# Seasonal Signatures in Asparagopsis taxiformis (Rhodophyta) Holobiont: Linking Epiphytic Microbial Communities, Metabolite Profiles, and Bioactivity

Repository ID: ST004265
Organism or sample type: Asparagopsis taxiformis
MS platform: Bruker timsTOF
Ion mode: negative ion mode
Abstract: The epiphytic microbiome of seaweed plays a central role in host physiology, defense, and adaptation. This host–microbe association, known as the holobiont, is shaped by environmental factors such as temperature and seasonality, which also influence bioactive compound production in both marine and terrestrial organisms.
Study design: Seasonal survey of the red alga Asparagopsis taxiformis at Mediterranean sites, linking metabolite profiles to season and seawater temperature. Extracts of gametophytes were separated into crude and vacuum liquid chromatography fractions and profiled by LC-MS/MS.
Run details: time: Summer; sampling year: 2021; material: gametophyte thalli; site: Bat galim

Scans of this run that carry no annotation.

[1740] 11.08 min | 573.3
m/z 509.3(10000)

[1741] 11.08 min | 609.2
m/z 126.9(3264); 531.4(2273); 533.3(10000); 593.3(1818)

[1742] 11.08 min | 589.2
m/z 113.0(5928); 114.9(2063); 116.9(2805); 126.9(2328); 533.4(10000); 534.4(9102); 535.3(2593); 536.4(1958)

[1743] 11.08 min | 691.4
m/z 116.9(8286); 172.8(2162); 216.8(1847); 643.6(2343); 644.6(1666); 691.4(10000)

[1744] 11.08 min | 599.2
m/z 124.9(2454); 126.9(2147); 126.9(880); 533.4(10000); 534.3(880); 534.4(7178); 535.3(4602); 536.4(2966)

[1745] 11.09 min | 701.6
m/z 116.9(482); 126.9(489); 255.2(461); 312.3(1361); 641.6(10000); 642.6(4146); 643.6(1451); 654.6(621)

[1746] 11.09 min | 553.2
m/z 311.3(5674); 533.3(8364); 534.4(10000)

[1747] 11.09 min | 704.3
m/z 126.9(3875); 130.9(1259); 226.5(799); 233.1(872); 298.3(1162); 312.3(8428); 313.3(2228); 313.3(799); 332.8(1235); 641.6(1913); 641.6(1332); 642.6(10000); 643.6(5132); 644.6(1356); 645.5(944); 656.6(823); 702.5(872)

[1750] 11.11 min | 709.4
m/z 126.9(2556); 677.4(10000); 678.4(3594); 679.4(981); 679.4(1482); 709.4(778); 709.4(815)

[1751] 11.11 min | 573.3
m/z 130.0(10000)

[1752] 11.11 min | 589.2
m/z 113.0(3118); 116.9(2294); 126.9(3293); 533.4(10000); 534.3(4119); 536.4(2705)

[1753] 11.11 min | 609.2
m/z 126.9(1810); 297.3(2534); 531.4(1675); 533.3(10000)

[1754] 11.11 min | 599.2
m/z 116.9(1133); 124.9(1461); 126.9(2544); 126.9(3577); 533.3(10000); 534.4(7632); 535.3(4307); 536.4(1184)

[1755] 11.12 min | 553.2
m/z 311.3(7671); 312.3(3069); 533.4(10000); 534.4(6479); 535.4(5000); 543.5(2615)

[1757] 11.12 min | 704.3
m/z 126.9(2260); 228.8(734); 312.3(7305); 313.3(1093); 641.6(810); 642.5(772); 642.6(10000); 643.6(4670); 644.6(1224); 645.6(734); 702.5(998)

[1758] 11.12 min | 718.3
m/z 312.3(10000); 313.3(1721)

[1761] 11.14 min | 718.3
m/z 312.3(10000); 313.3(1598)

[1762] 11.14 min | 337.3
m/z 337.3(10000)

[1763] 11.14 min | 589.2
m/z 116.9(3628); 126.9(2983); 533.4(10000); 534.4(8872)

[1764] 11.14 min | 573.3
m/z 126.9(10000); 365.2(9771)

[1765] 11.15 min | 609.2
m/z 126.9(5107); 143.0(3474); 533.4(10000)

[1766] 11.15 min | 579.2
m/z 126.9(8599); 337.3(7368); 533.4(10000); 534.4(8599)

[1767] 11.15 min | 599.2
m/z 124.9(2834); 126.9(3225); 126.9(1710); 283.0(801); 467.3(801); 533.4(10000); 534.4(5933); 534.4(974); 535.4(3745); 554.4(823)

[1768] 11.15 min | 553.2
m/z 311.3(5078); 312.3(3281); 533.4(10000); 534.3(7031); 535.3(4141)

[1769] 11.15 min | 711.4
m/z 126.9(6792); 157.1(3774); 329.1(2452); 677.4(5913); 678.4(3647); 711.4(10000)

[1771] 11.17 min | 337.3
m/z 336.3(533); 337.3(10000)

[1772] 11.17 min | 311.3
m/z 187.7(191); 311.3(10000); 311.3(227)

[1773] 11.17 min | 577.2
m/z 337.3(10000); 533.4(9302)

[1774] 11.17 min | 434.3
m/z 312.3(1553); 337.3(10000); 338.3(2239)

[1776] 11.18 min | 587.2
m/z 113.0(6787); 124.9(8184); 126.9(10000); 255.2(4363); 533.4(7759); 534.4(2242)

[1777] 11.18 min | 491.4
m/z 395.4(10000); 396.4(6074)

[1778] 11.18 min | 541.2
m/z 126.9(8477); 336.2(10000); 389.3(8477)

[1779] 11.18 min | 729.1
m/z 124.9(3457); 126.9(4580); 218.8(3645); 255.2(8599); 528.4(3645); 669.6(10000); 670.6(4673); 676.4(3645); 681.6(6260)

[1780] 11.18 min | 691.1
m/z 116.9(10000); 126.9(3708); 139.0(2390); 642.6(2244); 643.6(3171); 645.5(2000)

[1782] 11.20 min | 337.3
m/z 336.3(438); 337.3(10000)

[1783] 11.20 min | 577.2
m/z 126.9(10000); 214.0(4512); 533.3(4512)

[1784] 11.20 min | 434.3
m/z 337.3(10000); 338.3(4045); 339.3(2089); 374.3(2222)

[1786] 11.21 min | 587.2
m/z 113.0(6973); 124.9(2886); 126.9(7402); 533.3(10000)

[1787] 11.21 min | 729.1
m/z 126.9(3916); 669.6(10000); 680.6(8252); 681.6(6333)

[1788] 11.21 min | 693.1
m/z 116.9(10000); 126.9(5386); 333.2(8076)

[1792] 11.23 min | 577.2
m/z 577.6(10000)

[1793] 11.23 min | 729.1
m/z 116.9(5815); 313.1(5581); 669.6(10000); 681.6(4302)

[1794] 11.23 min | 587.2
m/z 113.0(4238); 124.9(4475); 126.9(10000); 255.2(2761); 533.4(6621); 534.4(2810)

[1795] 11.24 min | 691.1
m/z 116.9(10000); 136.9(3987); 216.8(2798); 643.6(5312); 644.6(3218)

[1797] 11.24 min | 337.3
m/z 337.3(10000)

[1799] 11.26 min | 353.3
m/z 353.3(10000)

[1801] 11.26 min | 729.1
m/z 126.9(8540); 255.2(10000); 256.2(6460); 509.3(4270); 669.6(4375); 670.6(5835); 680.6(8438); 681.6(7290)

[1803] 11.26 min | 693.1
m/z 116.9(10000); 174.8(6665)

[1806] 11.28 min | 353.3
m/z 307.2(856); 353.3(10000)

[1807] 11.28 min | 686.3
m/z 312.3(894); 313.3(1063); 353.3(1305); 467.2(1014); 534.3(966); 641.6(10000); 642.6(2367)

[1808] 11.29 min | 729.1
m/z 116.9(3928); 126.9(7412); 174.8(3572); 216.8(3394); 216.8(4731); 255.1(3394); 255.2(10000); 669.6(4910); 680.6(4197); 680.6(3928); 681.6(8750)

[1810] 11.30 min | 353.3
m/z 353.3(664); 353.3(10000)

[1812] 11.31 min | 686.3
m/z 130.9(1338); 134.9(1155); 313.3(1277); 353.3(1946); 354.3(2158); 641.6(10000); 642.6(4104)

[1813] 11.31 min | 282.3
m/z 281.3(10000)

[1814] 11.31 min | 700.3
m/z 116.9(1389); 126.9(1548); 312.3(2024); 313.3(1746); 615.3(912); 641.6(10000); 642.6(3394); 643.6(1052); 654.6(1865)

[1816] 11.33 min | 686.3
m/z 126.9(1995); 255.2(2225); 312.3(1995); 353.3(1214); 354.3(3525); 355.4(1387); 641.6(10000); 641.6(1532); 642.6(4509)

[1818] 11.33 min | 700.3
m/z 255.2(1582); 299.2(522); 312.3(1935); 476.3(621); 497.3(593); 641.5(664); 641.6(10000); 642.6(3164); 654.6(1060)

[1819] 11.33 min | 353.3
m/z 353.3(10000)

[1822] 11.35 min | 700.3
m/z 255.2(917); 255.2(875); 265.0(1292); 312.3(3938); 313.3(1125); 325.0(875); 367.4(1250); 496.3(958); 497.3(917); 516.3(1208); 641.6(10000); 642.6(3979); 654.6(1188)

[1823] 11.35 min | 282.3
m/z 282.3(10000)

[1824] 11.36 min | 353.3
m/z 353.3(10000)

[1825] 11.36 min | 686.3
m/z 126.9(1553); 255.2(1407); 312.3(3611); 313.3(1697); 353.3(2852); 355.3(1697); 641.6(10000); 642.6(3645)

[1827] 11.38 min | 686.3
m/z 126.9(2878); 215.0(1882); 255.2(2988); 312.3(4724); 313.3(1698); 353.3(1735); 354.3(3137); 476.3(2251); 599.4(2214); 641.6(10000); 642.6(2583)
